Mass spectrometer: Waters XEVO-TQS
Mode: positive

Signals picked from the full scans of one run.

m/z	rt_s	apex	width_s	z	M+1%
252.365	76	5.7e6	28	-	-
228.294	76	5.6e6	32	-	-
172.788	76	5.5e6	51	-	-
183.864	79	1.4e7	47	-	-
184.184	79	1.2e7	51	-	-
232.903	79	1.2e7	47	-	-
184.248	79	1.1e7	44	-	-
183.736	79	1.1e7	51	-	-
233.288	79	8.2e6	47	-	-
227.846	79	7.4e6	28	-	-
204.030	79	5.8e6	32	-	-
184.952	79	5.4e6	32	-	-
203.902	79	5.3e6	35	-	-
235.144	79	5.2e6	47	-	-
203.966	79	5.0e6	25	-	-
201.022	82	2.4e7	51	-	-
157.551	82	2.2e7	51	-	-
232.647	82	7.3e6	54	-	-
185.144	82	5.8e6	47	-	-
203.198	82	5.4e6	38	-	-
234.952	82	5.1e6	41	-	-
199.165	85	5.5e7	51	-	-
158.127	85	3.4e7	51	-	-
201.150	85	2.5e7	44	-	-
201.278	85	1.7e7	47	-	-
141.930	85	1.6e7	44	-	-
199.421	85	1.2e7	44	-	-
183.928	85	1.2e7	47	-	-
159.664	85	9.0e6	44	-	-
368.108	85	6.5e6	32	-	-
235.272	85	6.3e6	35	-	-
307.293	85	5.3e6	47	-	-
173.236	85	5.2e6	54	-	-
198.909	89	5.7e7	51	-	-
199.037	89	5.7e7	51	-	-
198.781	89	5.2e7	51	-	-
198.653	89	3.9e7	51	-	-
158.063	89	3.4e7	51	-	-
157.999	89	3.3e7	51	-	-
158.191	89	2.8e7	51	-	-
